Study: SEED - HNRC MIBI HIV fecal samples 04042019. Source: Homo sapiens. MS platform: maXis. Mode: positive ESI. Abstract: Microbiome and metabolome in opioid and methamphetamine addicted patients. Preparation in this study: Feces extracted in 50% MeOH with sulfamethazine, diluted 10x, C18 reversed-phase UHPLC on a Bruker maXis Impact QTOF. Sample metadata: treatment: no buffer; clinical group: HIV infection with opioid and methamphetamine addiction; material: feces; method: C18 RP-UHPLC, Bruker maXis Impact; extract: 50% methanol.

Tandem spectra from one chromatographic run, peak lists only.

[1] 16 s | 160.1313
86.095  999
160.131  515
101.058  342
83.047  234
70.063  113
87.098  105
142.119  54
96.080  49
158.115  44
114.088  43

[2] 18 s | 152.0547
135.028  999
110.032  413
152.055  240
108.079  95
107.072  94
136.012  75
61.009  65
106.064  60
133.030  57
82.037  57

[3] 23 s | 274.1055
215.092  999
274.105  332
200.068  206
216.096  139

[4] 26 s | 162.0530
103.052  999
120.079  983
144.051  192
116.048  160
91.052  126
89.035  107
77.037  84
107.047  76
162.055  75
117.050  71

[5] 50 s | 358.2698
172.132  999
154.121  781
187.177  294
137.095  236
187.143  123
173.134  109
145.132  103
155.123  98
356.165  96
320.144  94

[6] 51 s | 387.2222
216.095  999
172.130  255
154.121  205
217.099  94
369.211  77
351.200  64
137.092  60

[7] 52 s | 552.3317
381.206  999
399.217  539
172.132  460
363.194  385
382.206  304
400.219  144
216.095  139
228.091  116
154.121  101
210.078  96

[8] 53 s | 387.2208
216.096  999
172.131  207
154.121  153
137.091  57
387.223  55
217.100  50

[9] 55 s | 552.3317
381.206  999
399.213  370
172.132  346
382.207  285
216.096  257
363.197  233
210.078  126
228.090  123
154.121  120
400.218  108

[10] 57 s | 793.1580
172.131  999
154.120  173
173.135  127

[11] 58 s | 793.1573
172.131  999
154.121  173
173.134  106
137.094  43

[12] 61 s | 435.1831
435.183  999
172.132  213
361.148  208
287.111  121
216.096  111
210.084  69
137.092  69
228.097  50
154.118  49
250.144  49

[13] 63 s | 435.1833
435.181  999
361.144  255
172.130  176
287.109  119
362.150  71
166.120  61
116.070  47
136.071  47
154.119  46
433.167  45

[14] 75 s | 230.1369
166.120  999
138.126  440
95.084  189
167.122  97
91.052  97
137.092  93
119.083  68
103.052  47
134.093  41

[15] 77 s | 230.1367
166.121  999
138.126  401
95.083  207
188.070  123
137.094  116
167.126  89
109.099  76
93.067  64
151.061  62

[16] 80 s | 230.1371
166.121  999
138.126  502
95.083  231
167.123  102
188.070  101
91.052  94
137.095  84
151.061  84
119.083  75
109.099  65

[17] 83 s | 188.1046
188.105  999
144.080  747
107.072  183
131.072  139
95.047  113
145.084  112
93.055  79
94.062  76
172.098  65
186.092  57

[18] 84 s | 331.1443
166.120  999
316.175  879
262.141  378
154.121  325
280.156  233
196.131  178
298.162  141
138.125  136
250.142  122
137.094  90

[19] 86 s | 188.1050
188.105  999
144.079  573
107.070  120
144.042  90
172.074  87
95.047  78
145.083  77
94.063  69
116.045  68
162.050  67

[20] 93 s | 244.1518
180.136  999
214.084  420
229.109  239
137.095  157
95.084  99
84.079  96
91.053  81
187.097  77
215.089  63
181.134  62

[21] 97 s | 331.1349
316.174  999
166.120  695
262.142  418
196.133  371
154.120  321
298.164  262
138.126  196
280.151  169
250.140  111
263.144  81

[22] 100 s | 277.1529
123.053  999
95.083  422
277.152  237
106.027  176
109.100  153
93.068  143
124.056  134
119.085  118
96.088  105
137.098  105

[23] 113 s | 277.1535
123.053  999
95.084  408
277.153  315
119.083  161
106.026  121
93.067  92
109.100  54
124.056  51
137.096  43
91.053  42

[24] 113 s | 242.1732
166.120  999
138.127  349
86.095  126
184.132  106
154.120  104
137.095  88
91.053  80
93.068  75
95.084  75
173.080  52

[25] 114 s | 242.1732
166.120  999
138.126  693
95.082  236
184.129  143
109.098  117
86.096  94
167.125  91
119.082  77
154.116  62
173.082  53

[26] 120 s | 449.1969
449.199  999
213.070  114
197.076  30
137.056  29

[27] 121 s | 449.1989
449.199  999
213.072  116
375.165  22
155.065  20
130.083  18

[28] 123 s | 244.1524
166.121  999
138.126  310
167.122  161
95.084  131
93.068  50
186.090  47
109.101  40
137.094  40

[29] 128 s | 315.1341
300.179  999
154.121  587
196.132  469
264.157  410
166.122  372
282.168  367
111.042  296
246.147  251
197.135  100
95.083  82

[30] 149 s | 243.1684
154.121  999
208.132  378
137.095  177
180.135  141
172.132  87
95.083  74
155.125  67
166.120  56
86.094  48

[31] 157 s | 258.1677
180.136  999
137.093  208
181.141  114
198.148  114
95.083  90
258.167  52
119.084  47
197.080  46
93.067  43
91.052  42

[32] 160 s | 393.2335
393.236  999
262.141  130
110.069  111
120.078  103
84.079  80
166.119  78
231.112  70
152.065  69
374.219  67
375.221  66

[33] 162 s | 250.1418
96.042  999
95.084  574
250.139  429
91.052  316
109.098  238
119.082  220
93.067  190
137.093  95
95.056  92
84.079  79

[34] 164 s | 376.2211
233.163  999
376.220  217
234.164  210
121.087  145
243.084  143
84.079  106
129.101  98
165.100  86
279.172  82
374.164  78

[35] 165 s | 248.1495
225.089  999
155.116  420
112.110  202
210.065  188
226.092  176
84.079  144
131.047  142
182.072  127
113.068  110
107.048  100

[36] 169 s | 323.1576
124.074  999
136.074  208
84.079  147
164.069  141
96.078  133
165.052  112
246.113  92
260.122  88
138.089  80
106.063  71

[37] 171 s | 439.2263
137.069  999
439.226  581
380.180  577
249.084  519
326.144  428
291.106  389
437.260  168
381.187  167
138.072  145
223.106  111

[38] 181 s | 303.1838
180.100  999
124.073  230
138.090  177
151.084  145
120.077  136
154.122  135
110.070  129
143.117  105
266.143  82
86.095  74

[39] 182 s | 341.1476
137.057  999
188.068  417
130.063  221
264.100  184
146.059  134
138.061  78
265.101  70
341.148  62
144.079  59
233.088  53

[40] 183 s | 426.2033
156.009  999
241.098  201
108.042  105
157.012  74
215.137  53

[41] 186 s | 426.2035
156.009  999
125.105  200
241.097  158
108.042  131
157.012  109
84.078  86
406.175  71
162.089  64
92.046  52
136.073  51

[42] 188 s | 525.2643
525.265  999
412.180  499
306.143  198
349.148  197
413.183  109
203.100  97
223.106  97
377.142  87
307.130  84
220.105  82

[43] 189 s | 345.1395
154.119  999
175.035  563
185.066  324
119.084  316
137.094  213
121.026  205
345.143  184
86.093  171
85.026  168
120.080  150

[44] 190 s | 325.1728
136.073  999
126.089  695
182.078  511
137.057  402
83.084  401
164.069  363
165.053  323
154.120  252
96.044  246
249.158  210

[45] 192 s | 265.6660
124.098  999
205.142  156
142.064  119
126.100  114
122.094  80
99.059  76
97.042  76
247.189  71
110.093  69
117.067  65

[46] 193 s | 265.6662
124.098  999
205.142  176
126.100  118
122.094  111
99.058  102
97.043  101
247.190  99
117.067  92
142.063  77
106.062  51

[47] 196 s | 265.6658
124.106  999
117.048  362
97.042  269
126.100  137
205.141  132
117.067  126
122.094  115
115.053  72
247.189  71
125.113  66

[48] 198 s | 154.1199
154.120  999
95.083  392
93.068  60
67.053  37
91.052  27
112.109  23
109.099  23
96.086  19

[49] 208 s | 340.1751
153.088  999
164.068  430
136.073  343
338.136  238
338.175  228
280.090  222
222.070  209
166.079  193
245.067  191
165.065  187

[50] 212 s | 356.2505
98.093  999
183.183  519
211.177  443
154.120  344
155.115  229
86.093  138
99.097  124
243.166  115
127.121  96
100.110  85

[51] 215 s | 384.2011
384.199  999
260.148  430
89.057  121
258.132  118
177.109  103
154.120  100
261.154  74
269.182  70
172.132  55
133.081  54

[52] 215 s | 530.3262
296.142  999
280.147  823
405.231  735
389.236  590
297.144  210
406.235  182
390.238  181
281.150  171
117.067  144
124.109  120

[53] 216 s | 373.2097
232.128  999
89.056  613
249.157  604
220.131  419
133.085  387
206.115  312
177.109  272
154.120  262
194.115  248
160.111  168

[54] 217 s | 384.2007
384.198  999
180.099  734
154.120  565
133.085  317
193.094  282
89.056  213
187.104  207
233.074  206
134.094  192
181.078  191

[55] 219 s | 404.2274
280.148  999
172.003  971
206.114  801
279.129  709
166.084  647
120.078  514
133.082  501
89.057  474
124.036  433
108.040  367

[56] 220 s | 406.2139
406.212  999
280.146  483
206.114  194
281.147  173
172.004  162
279.130  145
166.084  129
124.037  124
117.069  103
89.055  102

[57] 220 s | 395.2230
272.147  999
89.057  194
273.153  165
166.083  164
120.078  144
180.098  140
133.082  135
156.008  108
393.236  108
150.087  106

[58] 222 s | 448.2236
448.222  999
180.099  456
145.131  94
280.143  81
120.078  77
446.228  74
213.032  74
446.184  70
156.007  61
301.149  60

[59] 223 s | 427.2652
250.155  999
251.158  226
268.166  219
285.192  98
120.078  96
117.067  66
269.170  49
115.084  49
384.260  44

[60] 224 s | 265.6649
117.067  999
126.089  536
124.109  356
115.052  336
132.093  323
205.140  231
154.118  205
144.078  202
99.058  188
79.051  144
